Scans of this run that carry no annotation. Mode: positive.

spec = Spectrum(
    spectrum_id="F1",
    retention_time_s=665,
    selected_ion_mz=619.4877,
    MZ=np.array([617.4750, 619.4786, 616.4600, 601.4736, 487.3819, 147.1182, 307.2600, 603.4216, 133.0995, 432.2062, 151.1465, 121.0997, 348.0804, 318.2242, 299.2666, 584.4802, 557.2618, 600.5053, 196.1444, 249.1898, 326.2746, 426.3225, 195.1479, 333.1828, 389.3357, 277.2196, 606.4547, 150.1018]),
    relInt=np.array([100, 46, 46, 27, 25, 20, 17, 16, 14, 14, 13, 12, 12, 12, 11, 11, 11, 11, 10, 10, 10, 10, 9, 9, 9, 9, 9, 9])
)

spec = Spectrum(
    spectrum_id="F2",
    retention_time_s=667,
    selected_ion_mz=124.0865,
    MZ=np.array([124.0874, 115.9596]),
    relInt=np.array([100, 2])
)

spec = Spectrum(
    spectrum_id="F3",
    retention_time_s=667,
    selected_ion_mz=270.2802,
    MZ=np.array([270.2788, 252.2592, 216.1248, 187.9728, 139.9853, 144.0938, 149.0135, 154.9594]),
    relInt=np.array([100, 9, 8, 7, 6, 5, 5, 3])
)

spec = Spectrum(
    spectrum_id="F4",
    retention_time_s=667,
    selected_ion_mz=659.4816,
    MZ=np.array([659.4836, 657.4690, 639.4664, 656.4603, 641.4742, 642.4897, 643.5242, 279.2340, 263.1175, 543.4637, 656.3646, 657.3403, 181.1894, 101.0750, 245.2237, 351.2149, 246.1906, 269.0682, 561.3126, 641.4139, 295.2271, 363.2483, 600.1291, 279.1335, 253.1385, 356.1790, 544.3881, 99.0768]),
    relInt=np.array([100, 73, 18, 11, 11, 10, 8, 6, 6, 6, 5, 5, 5, 5, 5, 5, 4, 4, 4, 4, 4, 4, 4, 4, 4, 4, 4, 4])
)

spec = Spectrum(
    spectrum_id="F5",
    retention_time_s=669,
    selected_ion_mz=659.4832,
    MZ=np.array([659.4847, 657.4657, 656.4641, 639.4624, 641.4738, 643.4827, 640.4669, 656.4185, 352.2502, 655.4622, 167.1152, 379.2181, 445.2532, 190.0513, 459.3384, 264.0746, 374.2137, 574.8612, 462.3685, 463.1818, 625.4828, 222.1511, 386.8887, 361.2597, 377.2288, 299.0767, 414.3130, 171.1949]),
    relInt=np.array([100, 98, 15, 15, 11, 10, 6, 6, 6, 6, 5, 5, 5, 5, 5, 5, 5, 5, 4, 4, 4, 4, 4, 4, 4, 4, 4, 4])
)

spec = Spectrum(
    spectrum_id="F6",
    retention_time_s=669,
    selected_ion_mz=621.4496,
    MZ=np.array([621.4490, 619.4280, 619.4811, 618.4788, 119.0843, 307.2609, 305.2491, 601.4772, 602.4824, 277.2141, 219.1315, 583.4775, 618.0742, 189.1263, 249.1862, 476.3608, 318.2128, 223.1703, 579.8717, 319.2095, 437.2270, 618.5609, 178.0488, 584.4698, 100.0819, 367.2537, 433.3766, 219.2301]),
    relInt=np.array([100, 33, 24, 19, 10, 9, 9, 8, 8, 8, 8, 7, 6, 6, 6, 6, 6, 5, 5, 5, 5, 5, 5, 5, 4, 4, 4, 4])
)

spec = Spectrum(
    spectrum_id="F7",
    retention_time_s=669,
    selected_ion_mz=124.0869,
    MZ=np.array([124.0866, 123.0937, 124.0385]),
    relInt=np.array([100, 12, 12])
)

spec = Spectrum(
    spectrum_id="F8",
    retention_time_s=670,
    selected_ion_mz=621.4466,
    MZ=np.array([621.4453, 619.4255, 618.4940, 619.4973, 601.4799, 583.4634, 618.4370, 387.3188, 149.0971, 318.2202, 193.1255, 97.1034, 233.2213, 139.1137, 319.2601, 419.3528, 187.1506, 487.3816, 247.1572, 277.2154, 323.2581, 205.1217, 291.2281, 585.4754, 164.1238, 509.3567, 286.2629, 433.3726]),
    relInt=np.array([100, 37, 21, 20, 17, 16, 10, 10, 9, 9, 9, 8, 7, 7, 7, 7, 6, 6, 6, 6, 6, 5, 5, 5, 5, 5, 5, 5])
)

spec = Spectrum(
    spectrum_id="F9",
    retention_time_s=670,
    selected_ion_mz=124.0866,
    MZ=np.array([124.0863, 102.9671]),
    relInt=np.array([100, 2])
)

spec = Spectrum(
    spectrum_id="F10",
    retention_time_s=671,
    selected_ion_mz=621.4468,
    MZ=np.array([621.4471, 619.4265, 618.4700, 619.4962, 318.2117, 219.1345, 618.5060, 583.4740, 601.4850, 387.3081, 277.2262, 177.1651, 317.2059, 397.2299, 573.5259, 602.4758, 149.0944, 618.4114, 169.1286, 501.3932, 605.4417, 136.8951, 396.3249, 615.1226, 221.1264, 133.0911, 305.2509, 601.5399]),
    relInt=np.array([100, 26, 11, 9, 9, 8, 7, 7, 7, 6, 6, 5, 5, 5, 5, 5, 5, 5, 4, 4, 4, 4, 4, 4, 4, 4, 3, 3])
)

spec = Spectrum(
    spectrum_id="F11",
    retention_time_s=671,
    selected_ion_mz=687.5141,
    MZ=np.array([687.5160, 685.5009, 685.4372, 684.5129, 684.4748, 347.2564, 373.2760, 313.2040, 671.4806, 474.8672, 505.3254, 232.1134, 456.8250, 209.0785, 244.1637, 649.4666, 275.1628, 279.2281, 335.1852, 353.2460, 81.0309, 254.9552, 621.4042, 685.1824, 361.2476, 487.3284, 111.1145, 241.1946]),
    relInt=np.array([100, 42, 16, 15, 12, 12, 5, 4, 4, 4, 4, 4, 4, 4, 4, 4, 4, 4, 4, 4, 4, 3, 3, 3, 3, 3, 3, 3])
)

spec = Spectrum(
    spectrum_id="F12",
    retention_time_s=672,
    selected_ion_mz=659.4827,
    MZ=np.array([659.4857, 657.4691, 641.4819, 639.4526, 656.4551, 643.4823, 640.4540, 657.3792, 642.4755, 644.4691, 133.1027, 346.2592, 656.6167, 645.4918, 589.3790, 283.1793, 381.4430, 322.2855, 525.3542, 199.0333, 493.9376, 616.0706, 435.3572, 616.3002, 184.0744, 195.0945, 379.2654, 625.4771]),
    relInt=np.array([100, 50, 15, 13, 9, 8, 6, 5, 5, 4, 4, 4, 3, 3, 3, 3, 3, 3, 3, 3, 3, 2, 2, 2, 2, 2, 2, 2])
)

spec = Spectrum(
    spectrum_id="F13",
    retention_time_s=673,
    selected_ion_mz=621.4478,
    MZ=np.array([621.4474, 619.4974, 619.4309, 618.4774, 277.2102, 219.1351, 318.2178, 275.1623, 605.4685, 415.3549, 585.4883, 137.1334, 583.4751, 176.1177, 606.4755, 619.3206, 211.0665, 601.5003, 265.2172, 319.2769, 175.1423, 183.9152, 307.2588, 618.4078, 602.4777, 177.1183, 387.3236, 505.3860]),
    relInt=np.array([100, 17, 16, 11, 7, 7, 7, 5, 5, 5, 4, 4, 4, 4, 4, 4, 4, 4, 4, 3, 3, 3, 3, 3, 3, 3, 3, 3])
)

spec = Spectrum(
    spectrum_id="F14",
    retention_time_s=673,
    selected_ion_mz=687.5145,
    MZ=np.array([687.5189, 685.5035, 684.5304, 684.4927, 353.2282, 587.5093, 363.2451, 683.5405, 263.1634, 339.2826, 347.2482, 302.2067, 671.4667, 273.1831, 281.2202, 315.1831, 323.2624, 319.1960, 466.3252, 274.1055, 249.1548, 154.0770, 118.0668, 163.1086, 276.2292, 279.2125, 374.2699, 668.4813]),
    relInt=np.array([100, 23, 12, 7, 5, 4, 4, 3, 3, 3, 3, 3, 3, 3, 3, 3, 3, 3, 3, 3, 2, 2, 2, 2, 2, 2, 2, 2])
)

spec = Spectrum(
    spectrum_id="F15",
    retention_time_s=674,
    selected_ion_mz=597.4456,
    MZ=np.array([597.4470, 595.4297, 318.2182, 317.2113, 583.4673, 316.2000, 295.2141, 219.1362, 563.4452, 485.3759, 319.2292, 109.0999, 581.4358, 485.3629, 594.3906, 279.2235, 467.3519, 305.2473, 545.4491, 595.3359, 343.2655, 341.0381, 577.4025, 578.4757, 312.2029, 535.5237, 177.1638, 359.2177]),
    relInt=np.array([100, 30, 6, 4, 3, 3, 2, 2, 2, 2, 2, 2, 2, 1, 1, 1, 1, 1, 1, 1, 1, 1, 1, 1, 1, 1, 1, 1])
)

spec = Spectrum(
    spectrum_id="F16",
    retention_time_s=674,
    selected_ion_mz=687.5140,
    MZ=np.array([687.5148, 685.4973, 684.5173, 331.2277, 131.0867, 276.1788, 264.1760, 233.1734, 186.1329, 319.2198, 609.4779, 321.1401, 525.8439, 235.1811, 427.3671, 405.3263, 289.2110, 220.9334, 548.8835, 672.4888, 619.4017, 81.0302, 175.1122, 535.3325, 263.1666, 335.2185, 346.2418, 621.4056]),
    relInt=np.array([100, 29, 17, 7, 4, 4, 4, 4, 4, 4, 3, 3, 3, 3, 3, 3, 3, 3, 3, 3, 3, 3, 3, 3, 3, 3, 3, 3])
)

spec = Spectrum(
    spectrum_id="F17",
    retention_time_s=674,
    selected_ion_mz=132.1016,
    MZ=np.array([132.0997, 86.0978, 89.0401]),
    relInt=np.array([100, 46, 8])
)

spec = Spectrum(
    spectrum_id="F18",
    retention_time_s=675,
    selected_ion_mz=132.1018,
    MZ=np.array([132.1035, 86.0963, 107.0153, 112.0156, 115.9615]),
    relInt=np.array([100, 92, 16, 11, 7])
)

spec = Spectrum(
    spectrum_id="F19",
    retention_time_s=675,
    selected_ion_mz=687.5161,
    MZ=np.array([687.5107, 685.4944, 684.5144, 685.4319, 110.0336, 347.2539, 186.1213, 684.3252, 621.4257, 668.4548, 683.5010, 341.2019, 505.3304, 346.2571, 684.4282, 273.1965, 337.2653, 123.1188, 572.9914, 244.1729, 249.1469, 447.2832, 188.1503, 393.2462, 334.2049, 400.2041, 303.7119, 510.4920]),
    relInt=np.array([100, 35, 17, 12, 8, 8, 7, 6, 5, 5, 5, 5, 5, 5, 4, 4, 4, 4, 4, 4, 4, 4, 3, 3, 3, 3, 3, 3])
)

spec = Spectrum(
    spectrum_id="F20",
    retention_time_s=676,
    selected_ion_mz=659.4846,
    MZ=np.array([659.4845, 657.4689, 639.4580, 640.4598, 656.4516, 641.4796, 644.4868, 643.4844, 643.5164, 345.2470, 157.1357, 143.9059, 642.4857, 620.4422, 145.0976, 657.5634, 82.0714, 541.8015, 191.1109, 354.7340, 495.2349, 249.1421, 564.4567, 341.1979, 365.2148, 409.7618, 161.1310, 198.0392]),
    relInt=np.array([100, 72, 23, 13, 13, 10, 9, 8, 7, 6, 5, 5, 5, 4, 4, 4, 4, 4, 4, 4, 4, 4, 4, 4, 3, 3, 3, 3])
)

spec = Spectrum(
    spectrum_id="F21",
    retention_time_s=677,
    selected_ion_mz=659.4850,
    MZ=np.array([657.4713, 659.4861, 641.4673, 639.4504, 643.4839, 656.4916, 640.4563, 339.2847, 623.4619, 337.1657, 638.4249, 621.4525, 642.4620, 657.3137, 639.5027, 657.3688, 246.1273, 176.1319, 625.4831, 255.1594, 513.3654, 316.2108, 309.2782, 305.2523, 365.2426, 488.4663, 193.0828, 318.2473]),
    relInt=np.array([100, 84, 10, 10, 9, 9, 7, 7, 6, 4, 4, 4, 4, 4, 4, 4, 4, 3, 3, 3, 3, 3, 3, 3, 3, 3, 3, 3])
)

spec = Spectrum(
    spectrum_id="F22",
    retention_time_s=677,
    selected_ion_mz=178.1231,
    MZ=np.array([178.1208, 119.0489, 137.1092]),
    relInt=np.array([100, 19, 9])
)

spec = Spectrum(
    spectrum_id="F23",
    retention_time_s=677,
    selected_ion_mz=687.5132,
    MZ=np.array([687.5173, 685.4960, 684.5145, 685.4282, 683.5225, 347.2579, 263.1569, 201.1295, 563.4160, 625.5060, 209.1518, 339.3044, 345.2375, 282.1987, 275.8608, 505.3607, 559.4728, 685.5769, 360.2403, 363.2531, 651.5079, 129.0694, 261.2190, 545.8423, 179.1025, 350.6807, 505.3377, 166.0962]),
    relInt=np.array([100, 27, 10, 9, 6, 5, 4, 3, 3, 3, 3, 3, 3, 3, 3, 3, 3, 3, 3, 3, 3, 3, 3, 3, 2, 2, 2, 2])
)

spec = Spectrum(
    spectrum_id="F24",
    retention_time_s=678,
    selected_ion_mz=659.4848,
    MZ=np.array([659.4827, 657.4716, 639.4604, 641.4698, 656.4722, 657.3860, 223.1348, 135.1184, 620.4262, 643.5031, 363.2630, 656.5255, 98.0726, 640.4548, 625.4822, 217.1997, 587.8512, 362.2431, 295.1886, 335.2090, 274.0940, 621.4510, 193.1098, 307.2729, 489.3495, 127.1124, 403.2877, 493.3304]),
    relInt=np.array([100, 75, 9, 8, 8, 7, 7, 6, 6, 5, 5, 5, 5, 4, 4, 4, 4, 3, 3, 3, 3, 3, 3, 3, 3, 3, 3, 3])
)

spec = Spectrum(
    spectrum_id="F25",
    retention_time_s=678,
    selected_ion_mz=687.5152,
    MZ=np.array([687.5148, 685.4973, 685.4296, 684.5045, 684.5362, 117.0911, 683.4927, 667.4488, 389.2702, 275.1597, 233.1757, 262.8987, 135.1133, 684.4423, 273.1893, 488.3719, 137.1065, 605.5195, 142.0767, 267.8297, 340.2333, 685.3509, 136.0833, 180.1114, 389.2383, 557.4525, 101.0978, 195.1431]),
    relInt=np.array([100, 31, 11, 9, 8, 7, 6, 5, 5, 5, 4, 3, 3, 3, 3, 3, 3, 3, 3, 3, 3, 3, 3, 3, 3, 3, 2, 2])
)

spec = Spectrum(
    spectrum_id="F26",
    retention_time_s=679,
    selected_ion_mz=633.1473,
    MZ=np.array([633.1516, 631.4504, 631.4128, 223.0650, 373.0971, 221.1152, 630.4199, 371.1087, 319.2262, 629.4402, 601.4907, 335.2169, 353.1580, 630.3232, 271.2084, 333.2050, 630.4662, 630.4944, 631.5596, 241.0457, 337.2691, 201.1754, 249.1472, 179.1496, 322.2021, 528.4366, 617.4904, 302.1965]),
    relInt=np.array([100, 15, 7, 4, 4, 3, 3, 3, 3, 3, 2, 2, 2, 2, 2, 2, 2, 2, 2, 2, 2, 2, 2, 2, 2, 2, 2, 2])
)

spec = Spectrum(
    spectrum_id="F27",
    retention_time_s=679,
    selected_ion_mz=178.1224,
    MZ=np.array([178.1233, 119.0475]),
    relInt=np.array([100, 24])
)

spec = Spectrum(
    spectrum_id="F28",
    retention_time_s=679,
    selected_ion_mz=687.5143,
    MZ=np.array([687.5172, 685.5001, 684.5038, 685.5576, 273.1863, 263.1612, 347.2547, 301.1910, 166.1282, 351.2060, 194.1319, 301.2209, 285.3565, 681.3393, 99.0832, 177.1162, 229.1629, 291.1665, 353.2292, 307.1895, 522.6727, 108.0860, 123.1190, 346.2496, 109.1029, 495.8344, 85.0250, 139.1234]),
    relInt=np.array([100, 46, 11, 7, 7, 6, 6, 5, 5, 5, 4, 4, 4, 4, 4, 4, 4, 4, 4, 4, 4, 4, 4, 4, 4, 4, 3, 3])
)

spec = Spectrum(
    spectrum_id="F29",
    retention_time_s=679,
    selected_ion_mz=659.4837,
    MZ=np.array([659.4838, 657.4716, 639.4621, 641.4687, 643.5014, 642.4760, 381.2712, 640.4534, 656.4586, 274.0959, 275.1653, 435.2883, 641.4150, 339.2842, 612.9895, 346.2734, 621.4501, 353.2325, 347.2542, 101.0667, 235.1316, 244.1627, 277.1385, 363.2586, 381.3034, 192.0226, 519.4480, 625.4807]),
    relInt=np.array([100, 67, 11, 8, 8, 5, 5, 5, 4, 3, 3, 3, 3, 3, 3, 3, 3, 3, 3, 3, 3, 3, 3, 3, 2, 2, 2, 2])
)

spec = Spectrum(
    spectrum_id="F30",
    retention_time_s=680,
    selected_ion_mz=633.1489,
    MZ=np.array([633.1470, 631.4521, 373.0990, 630.4352, 263.1236, 221.1153, 225.0469, 247.1241, 631.3743, 301.0695, 447.1183, 372.1037, 357.0651, 334.2117, 355.0655, 299.0595, 374.0975, 630.3315, 630.5052, 223.0675, 539.4462, 629.4894, 279.2246, 613.4065, 195.0936, 221.2323, 185.1315, 319.2288]),
    relInt=np.array([100, 8, 4, 3, 3, 2, 2, 2, 2, 2, 2, 1, 1, 1, 1, 1, 1, 1, 1, 1, 1, 1, 1, 1, 1, 1, 1, 1])
)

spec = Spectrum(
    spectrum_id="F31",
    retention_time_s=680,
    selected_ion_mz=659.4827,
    MZ=np.array([657.4713, 659.4849, 641.4732, 639.4628, 353.2276, 656.4811, 656.4417, 622.4449, 643.5029, 125.0943, 335.3008, 657.3904, 517.4046, 327.1695, 163.1075, 557.3713, 361.2425, 640.4822, 299.1304, 461.2411, 105.0692, 209.1511, 531.4192, 262.1537, 642.4786, 231.1703, 277.1792, 363.2879]),
    relInt=np.array([100, 72, 14, 9, 9, 8, 8, 6, 5, 5, 5, 4, 4, 4, 4, 4, 4, 4, 4, 4, 4, 4, 4, 3, 3, 3, 3, 3])
)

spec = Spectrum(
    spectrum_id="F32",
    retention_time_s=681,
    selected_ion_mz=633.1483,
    MZ=np.array([633.1495, 631.4486, 263.1230, 221.1134, 373.0977, 371.1014, 225.0581, 300.0693, 335.2127, 286.0088, 335.1554, 372.0998, 631.3190, 447.1143, 299.0871, 387.3463, 223.0612, 337.1339, 319.2247, 334.2127, 333.2056, 374.0941, 493.4313, 355.0634, 191.1051, 617.5099, 149.1008, 224.0660]),
    relInt=np.array([100, 6, 3, 3, 2, 2, 2, 2, 1, 1, 1, 1, 1, 1, 1, 1, 1, 1, 1, 1, 1, 1, 1, 1, 1, 1, 1, 1])
)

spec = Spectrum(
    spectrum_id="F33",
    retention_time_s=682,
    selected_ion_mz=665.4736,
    MZ=np.array([665.4789, 663.4616, 662.4899, 644.4920, 663.5342, 662.4434, 331.2336, 362.2386, 661.4843, 263.1642, 650.5078, 631.3702, 366.2722, 179.0960, 323.1494, 459.3479, 626.5133, 157.0683, 291.1604, 345.2318, 219.1397, 156.0794, 245.1918, 305.2084, 81.0725, 137.0997, 224.0951, 321.2041]),
    relInt=np.array([100, 37, 29, 12, 9, 9, 8, 8, 8, 8, 8, 6, 6, 6, 6, 6, 6, 6, 5, 5, 5, 5, 5, 5, 5, 5, 5, 5])
)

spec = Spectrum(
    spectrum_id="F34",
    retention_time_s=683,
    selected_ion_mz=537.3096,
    MZ=np.array([537.3109, 284.2952, 534.3644, 264.2620, 268.9401, 414.2684, 107.0869, 203.1767, 459.8895, 473.3368, 187.1486, 260.1428, 267.0066, 383.3323, 135.1168, 204.0825, 517.3029, 95.0880, 144.0636, 282.2811, 318.1572, 220.0308, 518.4858, 318.2105, 455.3477, 395.2156, 302.2135, 493.2915]),
    relInt=np.array([100, 9, 7, 6, 6, 6, 5, 5, 5, 5, 5, 5, 5, 5, 5, 4, 4, 4, 4, 4, 4, 4, 4, 4, 4, 4, 3, 3])
)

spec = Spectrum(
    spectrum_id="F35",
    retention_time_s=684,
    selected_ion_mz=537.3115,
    MZ=np.array([537.3091, 284.2958, 148.0066, 361.3123, 535.1591, 339.2892, 264.2788, 383.2598, 307.2613, 284.1708, 262.1551, 520.1562, 104.0607, 238.1438, 271.2021, 282.2822, 306.2210, 489.4699, 535.4089, 265.2679, 278.2217, 302.2201, 493.2445, 285.0967, 285.2937, 375.2187, 503.2909, 519.3870]),
    relInt=np.array([100, 16, 7, 7, 5, 5, 5, 5, 5, 5, 5, 5, 4, 4, 4, 4, 4, 4, 4, 4, 4, 4, 4, 4, 3, 3, 3, 3])
)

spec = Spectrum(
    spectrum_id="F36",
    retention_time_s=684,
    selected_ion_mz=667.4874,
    MZ=np.array([667.4898, 665.4742, 664.4773, 291.1533, 364.2667, 121.1038, 279.2319, 326.2192, 665.5510, 346.2425, 633.3979, 173.1353, 340.2941, 539.4530, 551.3337, 647.4709, 97.0623, 143.0890, 171.1183, 175.0671, 586.8776, 657.0665, 663.5087, 259.2059, 664.6005, 229.1952, 327.0713, 348.2419]),
    relInt=np.array([100, 54, 22, 13, 12, 9, 8, 8, 7, 7, 6, 5, 5, 5, 5, 5, 5, 5, 5, 5, 5, 5, 5, 5, 5, 4, 4, 4])
)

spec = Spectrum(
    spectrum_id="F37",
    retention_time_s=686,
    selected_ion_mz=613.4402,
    MZ=np.array([613.4426, 611.4379, 610.3473, 335.2200, 223.0664, 137.1321, 372.1048, 611.6064, 363.2365, 224.1503, 597.5687, 611.4943, 264.8822, 391.3847, 446.1375, 355.0645, 289.1853, 421.0097, 219.2207, 365.1994, 348.2564, 451.3015, 207.1198, 337.2716, 357.0738, 429.0832, 575.4309, 221.1850]),
    relInt=np.array([100, 18, 12, 10, 9, 8, 8, 6, 6, 6, 6, 6, 5, 5, 5, 5, 5, 5, 5, 5, 4, 4, 4, 4, 4, 4, 4, 4])
)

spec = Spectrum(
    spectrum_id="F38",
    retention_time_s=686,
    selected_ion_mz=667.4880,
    MZ=np.array([667.4926, 665.4774, 664.5215, 345.2490, 362.2355, 291.1588, 313.2266, 530.3738, 171.0922, 440.2576, 664.4551, 191.1030, 550.7080, 618.4435, 624.3583, 263.1354, 564.7628, 221.1168, 109.0973, 483.7827, 628.4992, 215.1808, 663.4536, 427.3219, 481.3121, 663.9152, 101.0670, 163.1502]),
    relInt=np.array([100, 83, 11, 10, 10, 9, 7, 7, 7, 7, 7, 6, 6, 6, 6, 6, 6, 6, 6, 6, 6, 6, 6, 5, 5, 5, 5, 5])
)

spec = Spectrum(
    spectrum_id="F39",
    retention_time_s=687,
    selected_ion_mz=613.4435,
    MZ=np.array([613.4442, 611.4258, 371.0974, 335.2213, 336.2313, 297.0837, 611.8839, 445.1098, 166.0699, 261.1526, 319.2170, 176.0810, 188.1198, 404.2505, 590.8759, 385.2752, 610.9426, 149.1288, 356.0785, 167.0571, 610.0829, 610.4538, 372.1038, 294.2162, 354.1039, 356.0511, 464.0331, 163.1441]),
    relInt=np.array([100, 13, 10, 8, 8, 7, 6, 6, 6, 6, 6, 5, 5, 5, 5, 5, 5, 5, 5, 5, 5, 5, 5, 4, 4, 4, 4, 4])
)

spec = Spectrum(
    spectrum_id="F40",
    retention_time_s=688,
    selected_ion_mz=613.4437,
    MZ=np.array([613.4398, 611.4175, 610.3329, 318.2237, 371.0894, 611.5222, 270.1712, 317.2172, 247.1361, 339.2974, 399.3364, 189.1140, 299.0559, 335.2237, 358.2806, 225.0436, 167.0466, 267.2941, 268.9834, 535.9570, 200.1152, 289.0059, 372.0983, 595.4399, 165.1309, 307.2553, 149.1347, 189.1542]),
    relInt=np.array([100, 11, 9, 7, 6, 6, 6, 5, 5, 5, 5, 5, 5, 5, 5, 4, 4, 4, 4, 4, 4, 4, 4, 4, 4, 4, 4, 4])
)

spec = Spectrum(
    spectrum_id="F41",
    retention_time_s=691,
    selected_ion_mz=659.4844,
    MZ=np.array([657.4650, 659.4825, 291.1635, 641.4781, 247.1283, 377.2350, 639.4593, 249.1407, 619.4277, 646.6518, 606.0473, 625.4834, 640.4611, 186.1558, 466.4072, 657.3291, 135.0908, 219.1865, 657.3839, 458.3724, 331.1963, 490.2794, 344.2686, 346.2548, 599.4767, 607.5214, 489.3537, 75.0322]),
    relInt=np.array([100, 84, 10, 9, 9, 8, 7, 7, 7, 7, 6, 6, 6, 6, 5, 5, 5, 5, 5, 5, 5, 5, 5, 5, 5, 5, 5, 5])
)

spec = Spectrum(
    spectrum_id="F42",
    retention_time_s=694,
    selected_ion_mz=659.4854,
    MZ=np.array([659.4816, 657.4700, 641.4717, 247.1248, 656.4635, 657.3772, 639.4608, 625.4898, 619.4234, 379.2635, 388.9700, 643.5041, 615.4196, 431.3288, 87.0423, 227.2045, 317.2137, 657.7027, 217.1190, 314.2504, 321.2232, 298.2483, 361.2309, 483.8199, 489.3985, 215.1449, 226.1090, 261.2185]),
    relInt=np.array([100, 87, 28, 14, 11, 10, 8, 8, 7, 7, 7, 7, 7, 7, 6, 6, 6, 6, 6, 6, 6, 6, 5, 5, 5, 5, 5, 5])
)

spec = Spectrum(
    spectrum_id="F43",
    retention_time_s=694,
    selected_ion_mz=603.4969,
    MZ=np.array([601.4938, 603.4927, 600.4821, 489.3934, 585.4926, 601.4320, 601.3990, 104.1088, 582.4571, 390.3425, 583.4605, 425.3438, 601.5492, 329.0258, 255.2111, 389.3316, 200.1273, 224.9891, 414.3470, 249.1868, 295.1555, 293.1492, 431.3712, 600.4301, 269.2306, 379.2936, 163.1614, 193.1291]),
    relInt=np.array([100, 83, 83, 39, 35, 30, 29, 25, 23, 22, 22, 22, 20, 19, 18, 18, 17, 17, 17, 17, 17, 17, 16, 15, 14, 14, 14, 14])
)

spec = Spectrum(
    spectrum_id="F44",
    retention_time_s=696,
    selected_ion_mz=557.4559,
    MZ=np.array([557.4516, 149.0932, 554.3953, 193.1966, 542.5103, 145.1063, 555.3740, 150.1031, 264.2643, 291.2249, 539.4334, 202.9656, 277.1814, 120.0911, 95.0854, 279.2359, 317.2508, 287.2008, 307.2634, 342.4145, 542.4698, 133.1046, 205.1941, 361.3076, 477.0070, 515.3009, 255.0065, 275.2003]),
    relInt=np.array([100, 16, 15, 14, 13, 13, 13, 12, 11, 11, 10, 10, 10, 10, 9, 9, 9, 9, 9, 8, 8, 8, 8, 8, 8, 8, 8, 8])
)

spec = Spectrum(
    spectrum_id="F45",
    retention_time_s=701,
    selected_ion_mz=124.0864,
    MZ=np.array([124.0863, 124.0376, 123.0903, 123.9645]),
    relInt=np.array([100, 19, 16, 2])
)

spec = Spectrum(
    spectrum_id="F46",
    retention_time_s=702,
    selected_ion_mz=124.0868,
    MZ=np.array([124.0861, 115.9677]),
    relInt=np.array([100, 6])
)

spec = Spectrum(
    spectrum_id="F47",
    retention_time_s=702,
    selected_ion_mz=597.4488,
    MZ=np.array([597.4498, 166.0979, 189.1272, 403.2438, 81.0711, 580.3969, 221.1294, 583.4684, 95.0845, 291.1556, 318.1597, 215.1798, 127.1073, 150.1008, 581.4535, 155.9878, 180.1122, 239.0975, 168.1466, 438.3477, 337.2738, 184.0761, 211.1450, 271.2043, 316.2014, 101.1157, 118.0926, 302.1937]),
    relInt=np.array([100, 5, 5, 5, 5, 5, 4, 4, 4, 4, 4, 4, 4, 4, 4, 3, 3, 3, 3, 3, 3, 3, 3, 3, 3, 3, 3, 3])
)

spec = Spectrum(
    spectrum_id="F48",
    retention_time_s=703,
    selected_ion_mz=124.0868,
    MZ=np.array([124.0866, 97.0761]),
    relInt=np.array([100, 3])
)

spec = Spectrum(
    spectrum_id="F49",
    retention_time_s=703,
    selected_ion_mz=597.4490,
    MZ=np.array([597.4435, 595.4345, 594.4354, 580.5179, 581.4570, 577.4918, 175.1039, 233.1598, 153.9826, 149.0970, 223.1292, 99.0770, 346.2380, 421.3401, 470.9695, 319.2395, 505.4492, 262.1912, 429.3807, 545.4404, 81.0728, 387.3394, 261.1837, 363.2136, 116.0658, 236.1767, 247.1346, 301.2191]),
    relInt=np.array([100, 21, 9, 7, 7, 6, 6, 6, 6, 5, 5, 5, 5, 5, 4, 4, 4, 4, 4, 4, 4, 4, 4, 4, 4, 4, 4, 4])
)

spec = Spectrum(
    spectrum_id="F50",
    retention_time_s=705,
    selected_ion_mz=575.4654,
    MZ=np.array([573.4462, 575.4617, 557.4473, 101.0693, 475.3799, 572.4244, 291.2300, 463.3819, 403.3614, 389.3340, 559.4676, 558.4560, 405.3714, 476.3778, 79.0536, 131.0829, 404.3503, 205.1617, 445.3687, 137.0968, 309.8943, 573.3431, 250.1858, 561.4879, 436.8009, 254.2244, 555.4445, 189.1100]),
    relInt=np.array([100, 75, 52, 40, 37, 36, 35, 34, 31, 24, 22, 21, 20, 20, 19, 19, 19, 17, 17, 17, 15, 14, 14, 14, 13, 13, 13, 13])
)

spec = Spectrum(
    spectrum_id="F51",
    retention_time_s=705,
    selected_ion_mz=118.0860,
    MZ=np.array([118.0857, 117.9592]),
    relInt=np.array([100, 16])
)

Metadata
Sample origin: Mus musculus
Acquired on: maXis
Preparation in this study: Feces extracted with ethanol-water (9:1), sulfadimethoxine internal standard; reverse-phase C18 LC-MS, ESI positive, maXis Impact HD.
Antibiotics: none
Health: HCC
Material: feces
Strain: C57Bl/6
Extract: ethanol-water (9:1)
Time: 11 months
Treatment: high-fat diet
Method: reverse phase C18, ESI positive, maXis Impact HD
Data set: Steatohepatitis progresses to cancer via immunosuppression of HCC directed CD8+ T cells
